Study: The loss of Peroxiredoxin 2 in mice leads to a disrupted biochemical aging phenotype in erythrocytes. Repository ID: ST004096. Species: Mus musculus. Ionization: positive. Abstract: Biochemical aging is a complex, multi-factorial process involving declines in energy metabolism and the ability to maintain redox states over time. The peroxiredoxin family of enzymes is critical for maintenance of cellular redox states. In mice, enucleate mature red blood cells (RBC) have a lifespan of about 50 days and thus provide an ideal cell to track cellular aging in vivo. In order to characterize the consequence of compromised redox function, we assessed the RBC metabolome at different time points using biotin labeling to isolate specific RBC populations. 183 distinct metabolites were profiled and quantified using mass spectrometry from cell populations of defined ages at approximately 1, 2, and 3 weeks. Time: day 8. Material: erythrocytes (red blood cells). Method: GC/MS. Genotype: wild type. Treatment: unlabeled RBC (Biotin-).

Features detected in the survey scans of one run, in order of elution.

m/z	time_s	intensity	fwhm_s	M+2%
119.2	392	9.1e4	1	-
213.5	392	7.1e4	2	-
211.2	392	6.3e4	2	-
84.1	392	6.3e4	2	-
212.2	392	6.1e4	1	-
213.1	393	2.8e5	1	-
72.1	393	2.5e5	3	-
69.0	393	2.5e5	1	-
56.2	393	2.1e5	1	-
140.1	393	2.0e5	1	15
125.3	393	1.8e5	2	-
97.2	393	1.6e5	2	-
98.2	393	1.2e5	1	-
177.1	393	1.2e5	1	-
71.0	393	1.1e5	1	-
133.1	393	1.1e5	2	-
191.1	393	8.5e4	2	-
170.1	393	8.1e4	3	-
82.1	393	8.0e4	1	-
104.0	393	8.0e4	1	-
120.1	393	7.8e4	2	-
253.2	393	7.6e4	1	18
123.2	393	7.5e4	1	-
188.2	393	7.2e4	4	-
95.2	393	6.8e4	1	-
55.2	393	1.1e5	2	-
198.2	393	7.1e4	1	-
131.1	393	9.2e4	2	-
66.1	393	8.4e4	1	-
145.8	393	1.3e5	1	-
58.0	393	6.4e4	3	-
129.0	394	6.5e4	1	-
206.2	396	1.7e5	1	-
282.2	396	6.9e4	2	-
208.1	396	1.3e5	4	-
148.3	398	7.6e4	4	-
77.3	399	1.5e5	3	-
281.2	399	1.3e5	2	-
146.1	401	6.2e4	2	-
74.0	402	6.4e4	3	-
50.9	403	6.3e4	2	-
74.2	403	7.2e4	1	-
282.1	405	7.3e4	3	-
410.1	405	1.5e5	2	-
206.2	405	1.2e5	1	-
146.3	405	1.0e5	2	-
225.1	405	7.8e4	2	-
280.1	405	7.3e4	1	-
149.2	405	6.2e4	1	-
72.1	406	2.6e5	2	-
281.2	406	2.0e5	3	-
168.0	406	1.8e5	1	-
279.1	406	1.7e5	2	-
296.3	406	1.3e5	1	-
191.1	406	1.2e5	3	-
265.0	406	8.8e4	1	-
411.3	406	7.5e4	1	-
300.3	406	7.5e4	1	-
69.9	406	7.3e4	3	-
133.1	406	6.8e4	3	-
186.3	406	6.8e4	1	-
221.2	406	6.7e4	1	-
283.2	406	6.4e4	2	-
70.2	406	1.1e5	1	-
59.1	406	8.3e4	2	-
76.5	406	7.5e4	2	-
297.3	406	6.4e4	2	-
211.1	407	8.2e4	2	-
168.1	407	1.5e5	1	-
299.1	407	1.5e5	2	-
205.7	407	1.2e5	3	-
100.1	407	8.9e4	2	-
248.1	407	6.2e4	2	-
148.9	407	7.3e4	3	-
192.2	407	7.2e4	3	-
144.1	407	1.0e5	1	-
185.8	407	6.9e4	1	-
70.1	407	6.9e4	2	-
122.2	407	6.4e4	1	-
96.1	408	8.6e4	1	-
148.1	408	1.1e5	1	-
146.5	409	1.5e5	2	-
86.2	410	2.6e5	1	-
192.1	410	7.5e4	4	-
74.6	410	1.2e5	2	-
148.5	411	6.9e4	3	-
283.1	411	6.5e4	2	-
245.2	411	8.1e4	1	-
282.1	412	7.5e4	2	-
206.6	412	1.8e5	2	-
191.1	414	1.7e5	2	-
99.2	414	1.4e5	1	-
115.3	414	1.4e5	1	-
201.4	414	1.1e5	2	-
146.3	414	1.0e5	2	-
117.1	415	2.7e5	1	-
131.0	415	2.6e5	1	-
306.1	415	2.3e5	1	-
103.0	415	1.8e5	1	-
200.9	415	1.2e5	1	-
214.9	415	1.1e5	2	-
175.1	415	7.0e4	1	-
276.0	415	6.7e4	1	-
143.2	415	6.6e4	2	-
89.0	415	6.6e4	2	-
159.1	415	6.2e4	1	-
115.1	415	2.3e5	1	-
240.4	415	2.2e5	2	-
221.2	415	2.0e5	1	15
145.9	415	1.8e5	1	-
130.0	415	1.8e5	1	-
86.1	415	1.5e5	1	-
58.1	415	1.4e5	1	-
208.1	415	1.4e5	4	-
88.1	415	1.2e5	1	-
144.1	415	1.2e5	1	-
118.0	415	1.2e5	1	-
55.2	415	1.1e5	1	-
307.2	415	1.1e5	1	-
71.1	415	1.1e5	1	-
145.1	415	1.1e5	2	-
84.1	415	9.8e4	1	-
174.1	415	9.8e4	2	-
57.2	415	9.5e4	2	-
60.0	415	9.3e4	1	-
98.2	415	9.2e4	1	-
213.2	415	8.9e4	1	-
119.1	415	8.9e4	2	-
70.2	415	8.9e4	2	-
276.9	415	8.3e4	1	-
172.4	415	8.2e4	1	-
173.6	415	7.2e4	2	-
186.6	415	6.3e4	1	-
128.3	415	6.1e4	1	-
255.3	415	1.8e5	1	-
113.1	415	1.8e5	2	-
215.4	415	1.4e5	2	-
61.1	415	1.0e5	1	-
167.1	415	8.7e4	1	-
70.0	415	8.0e4	3	-
56.1	415	7.4e4	2	-
85.2	415	7.3e4	2	-
97.1	415	6.6e4	1	-
182.1	415	1.1e5	2	-
66.1	416	6.4e4	2	-
215.3	417	1.1e5	1	-
117.1	417	8.2e4	1	-
222.2	417	6.6e4	1	-
146.3	418	9.7e4	2	-
280.9	418	1.1e5	2	-
255.3	418	6.4e4	1	-
192.1	418	7.8e4	3	-
149.1	419	8.1e4	2	-
66.1	420	6.5e4	2	-
86.1	420	7.8e4	1	-
148.2	421	8.3e4	3	-
126.2	422	1.6e5	1	16
100.2	422	9.6e4	1	-
149.2	422	7.3e4	1	-
130.1	422	6.7e4	1	-
115.1	422	6.5e4	2	-
172.2	422	1.5e5	1	24
116.9	422	9.3e4	1	-
59.1	422	8.4e4	2	-
98.0	422	6.9e4	1	-
131.2	422	6.5e4	2	-
299.1	422	6.1e4	3	-
74.1	423	1.6e5	1	-
58.1	423	1.4e5	1	-
86.2	423	1.2e5	1	-
98.3	423	6.9e4	2	-
206.2	423	6.2e4	1	-
209.1	424	8.7e4	3	-
51.1	424	6.2e4	1	-
99.1	425	9.1e4	1	-
155.2	425	7.9e4	2	-
55.2	425	6.4e4	3	-
68.2	426	1.0e5	2	-
98.2	426	7.9e4	1	-
77.1	426	2.8e5	2	-
70.3	426	8.4e4	1	-
56.1	426	2.3e5	1	-
292.2	427	2.7e5	1	-
129.1	427	1.4e5	1	-
293.3	427	1.2e5	1	-
132.0	427	9.5e4	2	-
131.1	427	7.9e4	2	-
216.6	427	6.8e4	1	-
51.1	427	6.2e4	1	-
291.3	427	2.6e5	1	-
220.2	427	2.1e5	1	-
57.1	427	1.7e5	1	-
290.8	427	1.5e5	2	-
148.2	427	1.4e5	2	-
221.2	427	1.3e5	1	-
59.1	427	1.1e5	2	-
116.2	427	1.0e5	1	-
133.1	427	1.0e5	2	-
128.1	427	1.0e5	1	-
114.3	427	6.3e4	2	-
100.1	427	1.6e5	1	-
101.0	427	1.3e5	2	-
58.1	427	9.3e4	2	-
202.3	427	7.6e4	2	-
209.2	430	6.6e4	2	-
75.4	430	7.8e4	2	-
281.1	431	1.2e5	3	-
146.3	431	7.5e4	3	-
206.5	432	1.2e5	4	-
191.2	432	7.6e4	2	-
86.1	432	1.1e5	1	-
74.2	433	8.7e4	2	-
74.6	435	8.7e4	3	-
68.3	435	7.8e4	2	-
208.1	435	1.3e5	3	-
282.2	435	1.1e5	2	-
56.1	435	1.1e5	1	-
97.1	435	9.5e4	1	-
193.2	435	9.5e4	1	16
267.2	435	8.4e4	1	-
213.3	435	6.2e4	1	-
72.2	435	1.2e5	5	-
281.1	435	1.1e5	2	-
125.3	435	8.3e4	1	-
112.1	436	1.5e5	1	-
69.0	436	1.1e5	8	-
206.2	436	7.9e4	4	-
148.1	436	9.3e4	2	-
280.8	437	8.9e4	1	-
58.1	437	1.6e5	1	-
373.2	438	1.0e5	1	-
76.1	439	7.4e4	3	-
146.3	440	6.3e4	1	-
74.1	440	1.0e5	1	-
270.2	440	9.6e4	1	-
269.3	440	7.5e4	2	-
192.2	440	7.4e4	1	-
147.9	441	7.3e4	6	-
191.1	441	7.2e4	3	-
133.1	441	7.9e4	2	-
181.2	442	7.9e4	1	-
86.1	442	1.7e5	2	-
51.2	442	6.7e4	1	-
149.0	442	7.0e4	1	-
267.2	443	6.4e4	1	-
68.8	443	8.1e4	3	-
85.2	443	6.6e4	1	-
130.9	444	7.7e4	2	-
56.1	445	1.3e5	2	-
96.1	445	1.0e5	2	-
70.1	445	8.5e4	1	-
95.1	445	6.2e4	1	-
55.2	445	6.9e4	1	-
209.2	445	7.5e4	4	-
59.1	446	8.4e4	3	-
280.8	446	7.9e4	1	-
206.3	446	1.1e5	1	-
207.9	446	1.0e5	2	-
281.2	447	1.1e5	2	-
248.3	448	8.1e4	1	-
174.1	448	8.0e4	2	-
86.2	448	7.6e4	1	-
209.0	449	8.0e4	2	-
149.2	450	8.6e4	3	-
227.2	450	8.2e4	1	-
120.3	450	6.7e4	2	-
58.1	450	6.1e4	3	-
72.4	450	1.8e5	3	-
241.3	450	7.2e4	1	-
76.0	450	6.1e4	7	-
146.6	451	1.8e5	2	-
191.0	453	8.5e4	1	-
281.4	453	6.3e4	1	-
193.2	454	6.8e4	1	-
209.2	454	9.4e4	3	-
221.3	454	6.4e4	1	-
146.7	455	1.1e5	1	-
72.3	455	1.2e5	3	-
205.7	455	6.2e4	1	-
59.1	456	7.1e4	2	-
281.9	456	7.9e4	2	-
96.1	457	6.3e4	2	-
86.1	458	7.9e4	1	-
252.1	459	1.1e5	1	23
191.1	459	7.2e4	9	-
133.0	459	6.6e4	3	-
192.1	459	6.1e4	3	-
149.1	460	6.2e4	2	-
146.3	460	1.1e5	2	-
230.2	460	2.0e5	1	-
206.7	460	1.4e5	1	-
163.4	461	6.9e4	1	-
163.0	461	1.1e5	2	-
74.1	461	9.7e4	4	-
281.3	461	7.9e4	2	-
92.1	461	6.7e4	1	-
133.2	462	7.1e4	4	-
193.0	464	7.4e4	2	-
86.1	465	6.6e4	1	-
71.1	465	2.9e5	1	-
58.2	465	1.8e5	1	-
281.1	466	2.4e5	1	16
282.2	466	1.2e5	1	-
206.4	466	8.5e4	2	-
133.1	466	7.8e4	2	-
131.0	466	7.7e4	2	-
209.1	468	8.6e4	1	-
146.1	469	2.1e5	2	-
265.2	469	1.7e5	1	-
208.1	469	1.6e5	5	-
74.2	469	1.5e5	2	-
266.2	469	8.5e4	1	-
150.1	469	1.6e5	1	-
145.5	469	7.2e4	2	-
51.0	470	1.6e5	1	-
206.4	470	1.1e5	2	-
79.3	470	7.1e4	2	-
130.2	470	6.1e4	2	-
191.2	470	2.1e5	1	-
78.1	470	2.0e5	2	-
104.1	470	1.7e5	1	-
56.1	470	1.5e5	1	-
89.9	470	1.4e5	2	-
55.1	470	1.2e5	2	-
76.2	470	1.0e5	2	-
89.3	470	1.0e5	2	-
103.0	470	1.0e5	1	-
117.1	470	8.4e4	2	-
267.1	470	8.1e4	3	-
79.0	470	7.6e4	2	-
284.8	470	7.1e4	1	-
134.2	470	6.7e4	1	-
279.7	470	6.4e4	1	-
77.1	470	2.3e5	2	-
72.1	470	1.2e5	2	-
168.1	470	1.2e5	1	-
119.0	470	1.1e5	1	-
265.0	470	1.0e5	2	-
308.1	470	9.9e4	1	-
106.1	470	8.8e4	1	-
280.2	470	8.3e4	1	-
189.3	470	8.0e4	2	-
116.2	470	7.9e4	2	-
369.2	470	7.8e4	1	-
170.2	472	9.6e4	2	-
76.7	472	7.4e4	2	-
133.0	473	2.4e5	2	-
101.2	473	1.5e5	1	-
263.3	473	1.2e5	1	-
221.1	473	1.1e5	1	-
143.0	473	9.7e4	1	-
145.2	473	8.9e4	1	-
179.3	473	7.6e4	1	-
217.3	473	6.8e4	2	-
71.1	473	6.6e4	2	-
76.0	473	6.5e4	2	-
190.2	473	2.8e5	1	-
55.1	473	2.8e5	1	-
245.2	473	2.4e5	1	-
191.1	473	2.0e5	1	-
145.9	473	1.9e5	1	-
175.1	473	1.6e5	1	-
59.1	473	1.5e5	1	-
244.7	473	1.3e5	2	-
131.1	473	1.2e5	1	-
265.2	473	1.1e5	1	-
193.2	473	8.7e4	2	-
132.2	473	8.3e4	1	-
70.1	473	8.1e4	1	-
119.1	473	7.3e4	1	-
247.1	473	7.3e4	1	-
56.1	473	6.9e4	2	-
117.1	474	1.4e5	1	-
134.0	474	6.2e4	1	-
281.3	476	9.9e4	4	-
188.2	477	8.5e4	2	-
205.8	477	9.0e4	2	-
149.1	477	6.8e4	3	-
114.1	477	6.1e4	1	-
72.2	480	9.0e4	2	-
281.2	481	8.7e4	2	-
115.1	481	6.7e4	2	-
191.1	481	9.6e4	3	-
206.4	481	7.2e4	2	-
66.1	482	6.6e4	1	-
74.8	483	9.5e4	2	-
149.2	485	9.0e4	1	-
193.8	485	2.3e5	2	-
208.2	485	1.4e5	3	-
148.0	485	1.4e5	2	-
59.1	485	1.3e5	1	-
146.1	485	1.3e5	1	-
103.0	485	1.2e5	1	-
192.3	485	1.2e5	2	-
298.1	485	8.6e4	1	-
131.2	485	8.4e4	1	-
122.1	485	8.0e4	2	-
160.3	485	6.2e4	2	-
71.9	485	2.4e5	2	-
180.1	485	2.3e5	1	-
